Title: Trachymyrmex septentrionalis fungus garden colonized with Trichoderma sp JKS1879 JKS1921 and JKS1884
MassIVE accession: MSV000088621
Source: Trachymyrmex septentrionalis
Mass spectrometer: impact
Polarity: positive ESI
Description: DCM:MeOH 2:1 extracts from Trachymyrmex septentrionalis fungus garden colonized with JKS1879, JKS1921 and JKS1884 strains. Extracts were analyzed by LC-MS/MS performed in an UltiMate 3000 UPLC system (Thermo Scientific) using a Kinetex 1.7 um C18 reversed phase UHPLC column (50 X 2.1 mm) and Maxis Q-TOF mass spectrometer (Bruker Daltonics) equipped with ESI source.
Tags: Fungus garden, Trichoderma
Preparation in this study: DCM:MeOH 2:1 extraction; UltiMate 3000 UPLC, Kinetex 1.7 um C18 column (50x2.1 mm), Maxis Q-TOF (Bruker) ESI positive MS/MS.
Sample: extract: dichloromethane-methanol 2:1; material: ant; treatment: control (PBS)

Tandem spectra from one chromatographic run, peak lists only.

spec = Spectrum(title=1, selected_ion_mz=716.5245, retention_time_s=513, masses=[123.119,137.134,184.074,239.237,263.240,282.278,313.276,575.504,576.506,577.505], heights=[86,85,278,133,119,140,100,999,304,117])

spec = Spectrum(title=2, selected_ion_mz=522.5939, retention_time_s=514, masses=[130.053,184.072,239.237,268.301,270.316,296.331,361.195,362.193,520.579,522.595], heights=[27,27,42,53,56,33,21,27,125,999])

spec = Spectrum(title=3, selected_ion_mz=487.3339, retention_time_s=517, masses=[149.063,263.083,264.087,319.147,320.150,375.208,376.210,377.212,431.270,432.278], heights=[47,301,52,629,158,999,216,34,152,34])

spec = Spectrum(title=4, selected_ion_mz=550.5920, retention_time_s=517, masses=[267.271,268.267,284.330,296.331,509.313,510.319,511.319,534.591,548.606,550.591], heights=[73,40,45,105,334,94,33,55,61,999])

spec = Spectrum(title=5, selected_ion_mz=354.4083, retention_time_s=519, masses=[284.295,312.324,313.330,354.407], heights=[13,104,15,999])

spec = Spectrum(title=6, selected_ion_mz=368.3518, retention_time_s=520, masses=[268.302,280.297,282.314,296.331,298.310,308.330,312.326,338.345,366.408,368.351], heights=[141,345,228,107,186,126,303,241,303,999])

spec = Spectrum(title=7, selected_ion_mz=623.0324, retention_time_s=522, masses=[393.970,413.977,415.973,455.987,475.992,477.988,540.006,558.017,620.706,623.034], heights=[223,134,142,206,207,352,999,342,264,915])

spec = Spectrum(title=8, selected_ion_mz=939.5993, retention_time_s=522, masses=[415.175,416.179,471.241,472.240,527.298,528.304,529.301,638.306,937.580,939.598], heights=[30,15,29,28,24,35,13,12,18,999])

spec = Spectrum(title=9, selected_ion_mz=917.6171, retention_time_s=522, masses=[259.169,415.174,416.178,471.237,472.239,527.300,528.304,563.226,581.234,619.289], heights=[138,999,220,784,235,847,234,239,242,159])

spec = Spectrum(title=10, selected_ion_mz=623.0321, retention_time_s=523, masses=[393.970,413.977,415.972,455.987,475.994,477.989,540.005,558.017,620.704,623.032], heights=[190,133,133,162,200,354,999,353,305,833])

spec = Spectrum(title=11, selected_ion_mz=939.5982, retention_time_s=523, masses=[220.181,415.173,416.177,472.242,527.298,808.622,809.626,810.640,937.578,939.597], heights=[27,35,29,35,40,38,103,44,67,999])

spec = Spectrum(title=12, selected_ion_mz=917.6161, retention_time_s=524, masses=[259.169,260.174,415.176,416.175,471.235,472.244,527.300,528.300,563.229,581.240], heights=[999,237,643,141,525,180,573,194,221,224])

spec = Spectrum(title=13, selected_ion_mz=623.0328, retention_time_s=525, masses=[393.969,413.976,415.971,455.987,475.992,477.987,540.005,558.016,620.702,623.031], heights=[171,137,127,199,233,396,960,334,389,999])

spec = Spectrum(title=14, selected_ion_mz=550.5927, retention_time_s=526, masses=[267.267,268.276,270.322,284.332,285.333,296.330,300.330,534.592,548.612,550.593], heights=[79,17,21,38,16,119,17,40,57,999])

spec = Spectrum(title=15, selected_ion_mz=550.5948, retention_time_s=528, masses=[267.267,284.329,296.333,298.306,298.346,300.324,534.597,548.577,548.610,550.591], heights=[133,59,105,23,33,24,47,38,53,999])

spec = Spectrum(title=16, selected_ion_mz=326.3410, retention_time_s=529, masses=[124.121,172.102,227.225,266.292,282.312,284.291,284.333,285.335,324.324,326.341], heights=[24,21,20,27,45,23,27,29,168,999])

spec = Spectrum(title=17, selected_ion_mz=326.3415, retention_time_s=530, masses=[108.092,156.123,166.170,171.114,180.175,184.081,282.276,282.312,324.326,326.340], heights=[43,43,40,37,43,64,44,48,460,999])

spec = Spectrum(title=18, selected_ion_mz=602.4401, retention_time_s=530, masses=[173.089,269.175,360.172,378.185,488.289,490.311,491.310,600.411,600.471,602.438], heights=[63,98,55,90,73,400,102,194,81,999])

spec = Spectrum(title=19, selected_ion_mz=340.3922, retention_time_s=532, masses=[102.097,116.110,144.141,186.186,200.201,228.234,242.249,256.264,338.340,340.392], heights=[37,16,10,13,14,15,11,11,49,999])

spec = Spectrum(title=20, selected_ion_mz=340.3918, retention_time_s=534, masses=[102.097,116.112,200.202,214.215,228.230,242.248,256.263,338.343,340.393], heights=[22,9,6,9,6,7,6,50,999])

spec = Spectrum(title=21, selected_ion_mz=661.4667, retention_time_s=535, masses=[173.122,195.102,206.193,207.196,405.221,406.224,489.355,490.349,500.479,661.464], heights=[65,73,417,74,274,84,245,79,99,999])

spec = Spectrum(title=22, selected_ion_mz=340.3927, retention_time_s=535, masses=[298.347,338.337,340.393], heights=[6,25,999])

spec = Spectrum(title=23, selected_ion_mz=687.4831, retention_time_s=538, masses=[173.122,195.102,265.253,405.223,406.236,493.392,515.369,516.370,685.428,687.476], heights=[59,158,40,198,45,127,279,117,34,999])

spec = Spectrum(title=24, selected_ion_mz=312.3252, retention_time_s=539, masses=[97.106,98.101,112.115,238.254,266.286,281.314,294.315,295.324,310.309,312.325], heights=[32,10,15,15,9,10,151,13,8,999])

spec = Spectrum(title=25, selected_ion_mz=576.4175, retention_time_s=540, masses=[251.046,307.109,308.114,326.376,363.170,364.173,419.233,420.233,475.298,476.295], heights=[119,456,72,94,999,179,424,85,71,55])

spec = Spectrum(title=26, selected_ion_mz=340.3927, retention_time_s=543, masses=[100.083,110.100,242.243,256.263,270.279,300.287,320.335,321.335,338.341,340.393], heights=[11,19,8,7,22,16,60,22,341,999])

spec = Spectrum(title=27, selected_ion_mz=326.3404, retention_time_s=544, masses=[96.088,140.151,184.215,264.283,282.315,283.317,284.309,308.337,324.322,326.340], heights=[29,21,18,23,281,51,32,22,27,999])

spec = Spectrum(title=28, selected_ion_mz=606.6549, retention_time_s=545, masses=[267.268,296.325,300.325,323.325,326.375,352.394,590.657,604.631,604.678,606.653], heights=[72,72,40,28,33,115,36,41,31,999])

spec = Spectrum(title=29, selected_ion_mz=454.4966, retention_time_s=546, masses=[200.238,282.313,284.335,300.326,301.327,452.517], heights=[38,62,24,999,225,821])

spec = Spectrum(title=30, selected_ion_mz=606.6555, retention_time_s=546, masses=[267.271,282.314,284.329,296.329,323.330,352.395,590.662,604.634,604.678,606.654], heights=[23,19,27,54,40,73,34,20,19,999])

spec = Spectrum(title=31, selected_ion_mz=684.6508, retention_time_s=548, masses=[252.270,264.268,265.251,282.278,283.283,300.289,301.293,648.629,666.639,667.641], heights=[170,519,225,999,185,496,105,112,332,175])

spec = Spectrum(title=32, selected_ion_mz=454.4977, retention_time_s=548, masses=[187.038,200.237,282.311,283.316,284.330,300.325,301.330,452.517], heights=[22,32,84,29,32,999,183,535])

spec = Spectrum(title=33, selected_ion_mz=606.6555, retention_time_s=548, masses=[267.269,277.211,284.334,296.329,313.275,323.330,352.393,590.662,604.679,606.654], heights=[34,35,17,40,33,23,65,37,20,999])

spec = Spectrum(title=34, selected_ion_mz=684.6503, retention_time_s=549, masses=[252.268,264.269,265.254,282.279,283.282,300.289,301.289,648.623,666.640,667.647], heights=[112,397,213,999,207,415,77,113,354,147])

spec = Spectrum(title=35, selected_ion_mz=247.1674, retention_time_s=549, masses=[107.067,124.092,125.089,148.091,149.095,165.115,177.078,189.113,200.113,203.058], heights=[60,999,133,349,162,120,61,121,66,60])

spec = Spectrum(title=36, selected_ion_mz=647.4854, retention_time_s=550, masses=[177.092,190.124,286.143,287.141,304.152,322.164,378.229,406.222,407.268,559.393], heights=[150,414,999,238,325,180,461,337,309,279])

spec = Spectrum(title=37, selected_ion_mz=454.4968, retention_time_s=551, masses=[187.038,200.239,282.316,284.330,300.326,301.329,302.338,338.378,452.517], heights=[77,31,56,27,999,167,20,31,469])

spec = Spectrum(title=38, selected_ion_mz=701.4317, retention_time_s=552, masses=[153.089,163.115,199.148,272.190,282.285,305.282,467.367,563.504,699.535,701.429], heights=[20,14,14,15,24,13,14,14,21,999])

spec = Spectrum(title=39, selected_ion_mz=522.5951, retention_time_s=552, masses=[239.244,267.266,268.270,268.305,269.305,270.317,296.337,353.349,520.578,522.593], heights=[22,43,24,50,28,56,31,36,83,999])

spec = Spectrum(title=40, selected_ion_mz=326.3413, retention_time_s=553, masses=[97.107,138.137,151.158,188.228,239.144,252.271,279.090,308.336,309.341,326.339], heights=[39,36,27,26,28,58,33,138,70,999])

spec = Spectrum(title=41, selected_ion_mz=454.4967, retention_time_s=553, masses=[200.241,282.317,300.325,301.329,302.331,452.517], heights=[20,56,999,160,24,392])

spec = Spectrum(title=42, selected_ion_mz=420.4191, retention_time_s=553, masses=[100.081,109.108,336.324,337.325,348.363,352.356,362.379,364.357,365.357,420.418], heights=[112,167,500,107,148,148,254,446,130,999])

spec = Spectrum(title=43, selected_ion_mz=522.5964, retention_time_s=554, masses=[212.242,268.302,270.317,285.334,296.330,298.339,340.394,506.565,520.580,522.596], heights=[24,57,67,17,36,18,18,22,93,999])

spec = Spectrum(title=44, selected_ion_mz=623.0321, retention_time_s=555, masses=[393.970,413.976,455.986,475.995,477.989,540.007,541.009,558.018,620.707,623.035], heights=[194,149,206,205,401,988,96,288,573,999])

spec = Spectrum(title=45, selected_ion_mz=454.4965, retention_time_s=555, masses=[282.316,300.326,301.328,452.517], heights=[39,999,200,452])

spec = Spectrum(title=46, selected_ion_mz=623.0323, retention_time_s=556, masses=[393.970,413.975,415.972,455.988,475.993,477.989,540.006,558.016,620.703,623.032], heights=[208,161,144,176,227,426,982,375,645,999])

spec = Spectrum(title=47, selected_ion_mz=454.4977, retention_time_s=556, masses=[200.239,282.314,300.326,301.329,452.517], heights=[25,72,999,177,408])

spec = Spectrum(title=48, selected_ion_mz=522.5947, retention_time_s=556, masses=[239.232,267.265,268.296,270.316,296.333,297.334,328.353,506.563,520.581,522.597], heights=[23,26,25,35,45,16,14,26,59,999])

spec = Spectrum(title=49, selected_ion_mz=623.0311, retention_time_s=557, masses=[393.973,413.975,415.971,455.988,475.994,477.989,540.006,558.019,620.705,623.032], heights=[221,143,145,232,228,395,999,381,723,946])

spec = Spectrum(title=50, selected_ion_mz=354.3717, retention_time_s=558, masses=[186.186,312.361,352.355,354.372], heights=[7,12,7,999])

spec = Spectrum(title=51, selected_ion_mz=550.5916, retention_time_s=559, masses=[267.266,270.321,282.317,284.327,285.337,296.330,356.389,534.591,548.588,550.592], heights=[113,35,24,51,25,129,37,51,46,999])

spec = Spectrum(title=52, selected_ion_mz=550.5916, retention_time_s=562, masses=[267.269,268.269,284.328,296.329,298.312,298.346,356.393,534.600,548.607,550.591], heights=[123,23,51,138,33,22,44,23,55,999])

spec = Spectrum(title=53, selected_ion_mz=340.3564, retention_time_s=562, masses=[95.092,96.087,97.108,98.102,112.116,322.347,323.349,324.349,338.343,340.356], heights=[15,6,14,14,7,126,21,7,15,999])

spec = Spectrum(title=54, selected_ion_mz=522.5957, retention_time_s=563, masses=[239.240,267.263,268.299,270.316,271.316,284.334,296.334,354.406,520.580,522.597], heights=[16,18,70,74,21,15,42,24,93,999])

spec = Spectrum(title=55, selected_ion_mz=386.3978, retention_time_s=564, masses=[282.315,283.318,284.330,285.333,300.326,301.328,338.378,368.389,369.386,386.401], heights=[789,91,999,196,833,175,39,172,39,33])

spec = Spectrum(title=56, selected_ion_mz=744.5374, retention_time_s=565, masses=[208.205,251.094,262.147,290.143,460.272,572.386,573.393,632.427,684.517,744.539], heights=[113,113,84,81,110,136,64,91,198,999])

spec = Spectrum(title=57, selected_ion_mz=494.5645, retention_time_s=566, masses=[242.287,268.298,269.130,271.317,318.795,363.790,381.260,478.499,492.550,494.565], heights=[29,35,32,27,30,33,32,32,77,999])

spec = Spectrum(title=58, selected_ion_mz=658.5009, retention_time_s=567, masses=[206.195,416.237,432.245,434.251,544.358,545.364,546.377,547.379,656.482,658.499], heights=[114,26,31,68,88,37,251,142,130,999])

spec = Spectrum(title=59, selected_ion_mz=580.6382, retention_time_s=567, masses=[267.275,268.300,270.312,282.312,296.333,300.326,324.364,562.627,578.652,580.638], heights=[56,154,66,61,84,380,104,54,999,719])

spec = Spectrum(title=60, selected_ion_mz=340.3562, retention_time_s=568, masses=[97.105,98.102,109.109,112.116,196.208,224.236,322.347,323.349,338.341,340.357], heights=[11,20,6,10,6,8,122,34,9,999])

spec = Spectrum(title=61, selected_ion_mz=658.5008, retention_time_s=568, masses=[206.187,282.289,416.240,434.255,544.358,546.370,547.380,548.376,656.492,658.500], heights=[38,28,44,79,34,287,140,36,59,999])

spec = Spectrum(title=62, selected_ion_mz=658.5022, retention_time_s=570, masses=[206.194,269.100,432.236,434.255,501.488,544.368,546.380,547.375,656.496,658.509], heights=[273,60,107,131,65,83,317,183,94,999])

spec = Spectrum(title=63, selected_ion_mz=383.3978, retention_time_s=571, masses=[282.314,283.316,296.325,312.327,313.330,340.360,340.393,341.360,341.403,383.399], heights=[581,75,164,133,46,267,339,49,121,999])

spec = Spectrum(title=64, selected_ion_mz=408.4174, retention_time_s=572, masses=[97.109,123.118,135.119,138.133,156.142,157.149,158.150,161.094,300.325,408.417], heights=[76,113,104,89,267,90,98,114,82,999])

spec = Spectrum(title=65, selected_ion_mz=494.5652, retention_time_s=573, masses=[221.227,242.281,268.310,270.318,282.316,284.336,309.814,356.381,492.543,494.565], heights=[20,43,24,33,25,41,22,27,57,999])

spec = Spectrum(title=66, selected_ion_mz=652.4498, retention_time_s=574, masses=[383.137,439.203,440.206,495.265,496.271,551.328,552.330,607.391,608.395,649.740], heights=[156,499,134,999,344,633,267,247,92,124])

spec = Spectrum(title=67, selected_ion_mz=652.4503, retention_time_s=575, masses=[439.196,495.268,496.276,551.331,552.332,592.672,607.395,648.737,649.743,650.742], heights=[306,999,333,387,238,181,209,236,480,159])

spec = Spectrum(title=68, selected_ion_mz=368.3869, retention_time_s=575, masses=[95.089,159.117,165.168,226.222,256.260,271.287,300.325,350.382,366.370,368.388], heights=[98,78,60,65,90,72,65,122,178,999])

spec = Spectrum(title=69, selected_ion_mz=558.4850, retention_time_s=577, masses=[123.046,165.086,219.104,220.179,340.391,408.976,527.961,555.501,556.570,558.488], heights=[94,68,74,60,54,58,56,54,55,999])

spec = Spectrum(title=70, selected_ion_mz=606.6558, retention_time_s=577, masses=[267.268,284.332,296.330,300.326,323.333,352.391,353.393,590.660,604.654,606.654], heights=[52,22,94,24,30,68,30,54,38,999])

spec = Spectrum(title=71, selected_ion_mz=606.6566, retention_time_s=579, masses=[267.270,296.333,323.321,352.393,353.401,356.397,590.654,604.637,604.677,606.654], heights=[46,94,46,92,25,23,48,31,28,999])

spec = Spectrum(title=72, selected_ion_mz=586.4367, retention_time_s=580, masses=[306.127,362.185,418.249,419.252,474.313,475.313,476.311,530.374,531.376,586.436], heights=[43,123,424,87,999,272,37,293,154,57])

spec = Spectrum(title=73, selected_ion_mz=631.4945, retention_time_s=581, masses=[362.187,418.247,419.259,474.311,475.318,476.315,530.376,531.376,586.438,587.445], heights=[68,255,58,999,316,53,678,295,409,161])

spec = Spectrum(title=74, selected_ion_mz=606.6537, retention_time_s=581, masses=[109.107,267.266,296.330,323.331,352.391,353.397,590.634,604.634,604.678,606.655], heights=[35,58,46,68,61,28,29,82,44,999])

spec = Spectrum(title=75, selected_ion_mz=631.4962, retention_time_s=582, masses=[418.248,419.250,474.312,475.314,476.316,530.375,531.379,532.380,586.434,587.438], heights=[234,61,999,249,45,706,220,40,343,145])

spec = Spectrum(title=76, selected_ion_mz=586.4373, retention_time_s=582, masses=[342.214,362.188,418.248,419.258,474.312,475.313,476.320,530.376,531.381,586.438], heights=[48,187,445,100,999,299,64,300,122,69])

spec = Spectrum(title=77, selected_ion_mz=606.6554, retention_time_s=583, masses=[267.269,270.314,296.328,300.323,323.336,324.358,352.394,590.643,604.656,606.653], heights=[49,24,88,32,41,26,56,29,56,999])

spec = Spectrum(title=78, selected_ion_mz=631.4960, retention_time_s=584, masses=[326.373,418.253,474.313,475.313,476.309,530.378,531.390,586.434,587.444,593.403], heights=[120,281,999,169,74,565,137,324,129,131])

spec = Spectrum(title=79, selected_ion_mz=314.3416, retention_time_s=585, masses=[184.209,198.220,226.252,244.268,245.271,254.281,268.299,282.316,283.319,314.338], heights=[47,75,190,56,66,123,74,999,279,186])

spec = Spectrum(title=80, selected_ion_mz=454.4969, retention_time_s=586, masses=[200.240,256.296,282.315,284.331,300.326,301.329,310.348,338.376,356.388,452.517], heights=[39,24,69,32,999,175,23,38,38,705])

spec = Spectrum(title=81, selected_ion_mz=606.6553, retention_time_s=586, masses=[282.309,296.335,310.314,323.331,326.375,352.395,354.371,590.651,604.661,606.654], heights=[25,62,23,36,30,61,24,44,48,999])

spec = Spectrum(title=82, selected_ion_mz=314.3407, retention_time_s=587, masses=[198.226,212.235,226.254,227.255,244.268,254.288,268.303,282.316,283.319,314.341], heights=[42,50,136,32,37,44,77,999,233,122])

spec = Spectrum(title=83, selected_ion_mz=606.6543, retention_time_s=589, masses=[209.114,267.267,284.331,296.333,323.326,340.390,352.391,590.645,604.637,606.653], heights=[38,53,60,80,51,28,85,27,35,999])

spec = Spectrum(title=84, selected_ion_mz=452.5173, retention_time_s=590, masses=[200.239,201.243,282.314,284.327,300.326,301.330,338.369,356.377,384.420,452.518], heights=[27,12,26,41,353,47,11,14,10,999])

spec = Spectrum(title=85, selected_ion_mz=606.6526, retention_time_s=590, masses=[267.270,284.330,296.333,338.376,352.391,590.683,604.527,604.631,604.681,606.654], heights=[36,27,58,24,78,23,26,33,26,999])

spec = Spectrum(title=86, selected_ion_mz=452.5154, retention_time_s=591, masses=[200.240,254.284,282.315,284.330,285.336,300.326,301.328,338.380,356.382,452.517], heights=[21,11,38,20,9,300,80,30,14,999])

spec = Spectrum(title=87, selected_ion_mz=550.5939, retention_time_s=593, masses=[267.269,268.283,270.315,285.330,296.331,356.388,357.393,534.596,548.610,550.594], heights=[175,39,38,34,153,114,29,50,76,999])

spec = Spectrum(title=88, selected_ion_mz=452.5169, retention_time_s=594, masses=[200.242,228.271,257.303,282.314,284.333,285.334,300.326,301.332,338.374,452.517], heights=[26,15,15,27,31,16,281,26,20,999])

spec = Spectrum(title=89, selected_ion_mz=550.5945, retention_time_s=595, masses=[109.106,267.270,272.299,284.331,296.330,298.309,356.387,534.602,548.625,550.597], heights=[32,95,28,92,87,37,65,28,29,999])

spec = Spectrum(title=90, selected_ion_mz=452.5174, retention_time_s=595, masses=[144.180,200.241,223.091,282.317,284.325,296.335,300.327,301.330,338.380,452.519], heights=[14,18,10,14,28,10,170,32,16,999])

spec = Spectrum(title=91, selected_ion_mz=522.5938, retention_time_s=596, masses=[208.210,239.240,268.298,270.317,282.317,296.332,328.358,356.388,520.582,522.596], heights=[27,36,43,50,39,56,62,25,85,999])

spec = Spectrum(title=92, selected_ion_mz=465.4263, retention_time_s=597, masses=[98.101,223.064,282.314,284.332,314.353,326.373,338.378,339.382,388.064,465.425], heights=[16,14,18,22,14,14,75,17,14,999])

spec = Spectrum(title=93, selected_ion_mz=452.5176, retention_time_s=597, masses=[124.088,200.236,257.305,282.316,284.328,300.326,301.326,356.346,356.391,452.518], heights=[13,25,14,43,43,173,55,14,21,999])

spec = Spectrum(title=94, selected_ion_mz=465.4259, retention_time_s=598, masses=[149.029,151.093,183.177,266.285,324.360,336.362,338.380,406.393,407.358,465.427], heights=[17,10,11,9,12,10,29,17,9,999])

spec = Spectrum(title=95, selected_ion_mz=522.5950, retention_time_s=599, masses=[239.241,268.251,268.299,270.313,296.332,300.325,328.357,356.382,520.579,522.594], heights=[41,32,47,66,37,38,101,34,104,999])

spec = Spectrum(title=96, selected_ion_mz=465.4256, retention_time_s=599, masses=[124.079,181.087,197.067,211.057,242.289,297.237,338.387,356.387,463.430,465.426], heights=[8,9,8,9,9,15,14,17,11,999])

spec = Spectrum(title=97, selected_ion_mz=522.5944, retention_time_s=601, masses=[239.234,268.304,270.313,282.292,284.330,296.325,328.360,356.386,520.586,522.596], heights=[26,50,60,19,28,45,42,24,79,999])

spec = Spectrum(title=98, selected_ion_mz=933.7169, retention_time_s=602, masses=[317.204,653.474,680.493,764.590,804.628,845.623,846.627,915.705,916.714,933.727], heights=[257,412,245,271,280,999,362,459,302,474])

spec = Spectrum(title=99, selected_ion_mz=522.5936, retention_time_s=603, masses=[239.235,267.264,268.294,270.316,284.337,296.332,328.360,506.571,520.580,522.592], heights=[33,24,38,43,29,65,84,22,122,999])

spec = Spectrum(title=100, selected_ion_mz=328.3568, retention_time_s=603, masses=[132.141,142.161,156.177,174.185,198.221,254.281,268.302,282.316,283.319,328.359], heights=[58,40,28,74,54,44,51,999,228,139])

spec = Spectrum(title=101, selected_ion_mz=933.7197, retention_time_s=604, masses=[317.207,335.220,653.480,680.500,804.623,845.628,846.637,915.697,916.705,933.715], heights=[262,381,213,180,270,999,500,196,181,523])

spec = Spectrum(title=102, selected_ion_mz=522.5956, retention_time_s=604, masses=[267.268,268.300,270.317,284.331,296.332,297.329,328.356,370.410,520.584,522.594], heights=[39,63,49,51,47,31,125,30,110,999])

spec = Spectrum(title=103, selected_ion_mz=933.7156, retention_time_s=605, masses=[565.386,653.472,680.498,803.625,804.619,845.628,846.633,915.709,916.713,933.717], heights=[260,295,335,251,318,999,859,427,404,681])

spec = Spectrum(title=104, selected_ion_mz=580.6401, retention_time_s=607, masses=[196.207,208.209,267.266,268.297,282.279,296.337,300.325,352.393,578.633,580.638], heights=[83,163,77,197,92,157,601,90,999,928])

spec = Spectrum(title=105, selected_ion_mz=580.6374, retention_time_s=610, masses=[268.302,296.331,300.328,301.328,324.355,352.387,562.627,563.631,578.651,580.636], heights=[93,173,591,82,65,110,64,63,999,868])

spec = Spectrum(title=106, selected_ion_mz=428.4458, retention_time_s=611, masses=[98.100,300.325,301.329,302.324,308.144,323.328,339.380,352.400,380.427,408.454], heights=[51,999,191,65,41,134,83,47,39,63])

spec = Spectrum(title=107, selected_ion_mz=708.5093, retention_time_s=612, masses=[439.202,495.264,496.269,551.327,552.330,607.389,608.393,609.394,663.452,664.455], heights=[160,909,271,999,361,869,351,80,497,243])

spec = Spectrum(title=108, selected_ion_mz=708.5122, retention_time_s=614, masses=[439.202,495.265,496.268,551.328,552.331,553.333,607.390,608.393,663.452,664.456], heights=[147,927,271,999,355,70,780,299,402,193])

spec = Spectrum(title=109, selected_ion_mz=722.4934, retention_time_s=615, masses=[439.202,495.264,496.267,551.328,552.330,607.390,608.392,663.455,664.459,685.435], heights=[148,851,235,810,248,610,206,250,100,999])

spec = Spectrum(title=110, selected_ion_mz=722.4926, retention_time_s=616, masses=[439.201,495.265,496.268,551.328,552.331,607.391,608.394,663.454,664.456,685.436], heights=[102,552,187,632,204,435,193,249,106,999])

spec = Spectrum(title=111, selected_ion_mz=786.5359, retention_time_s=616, masses=[123.096,124.091,125.087,495.265,496.268,551.327,552.330,607.391,608.394,663.450], heights=[103,999,183,209,66,222,102,245,89,125])

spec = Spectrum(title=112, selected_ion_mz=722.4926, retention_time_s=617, masses=[439.202,495.264,496.269,551.327,552.330,607.390,608.393,663.450,685.434,686.437], heights=[53,258,69,235,96,168,67,86,999,49])

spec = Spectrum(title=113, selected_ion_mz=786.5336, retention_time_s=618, masses=[122.100,123.095,124.090,125.088,495.267,496.270,551.322,607.390,608.398,663.460], heights=[46,55,999,154,134,48,165,172,43,58])

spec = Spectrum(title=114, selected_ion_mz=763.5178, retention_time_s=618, masses=[97.081,98.077,101.077,102.077,102.133,103.134,120.971,164.010,599.503,621.484], heights=[39,126,999,104,665,66,37,65,51,72])

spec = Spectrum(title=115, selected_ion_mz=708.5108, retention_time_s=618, masses=[439.202,495.264,496.267,551.326,552.330,607.389,608.393,609.395,663.452,664.456], heights=[183,999,296,960,334,793,302,76,464,192])

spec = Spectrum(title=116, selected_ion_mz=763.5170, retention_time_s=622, masses=[98.079,101.076,102.080,102.132,120.969,164.010,439.218,502.414,621.487,622.490], heights=[110,999,81,548,113,298,73,127,175,98])

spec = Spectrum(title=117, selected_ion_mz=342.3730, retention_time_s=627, masses=[170.195,240.270,254.288,255.289,256.297,272.296,282.320,340.337,340.394,342.370], heights=[43,76,402,80,43,359,158,70,999,49])

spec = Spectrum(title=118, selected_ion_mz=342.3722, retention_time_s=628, masses=[156.179,240.269,254.283,255.289,256.298,272.294,273.295,282.322,340.392,342.374], heights=[80,77,999,247,181,542,112,204,927,167])
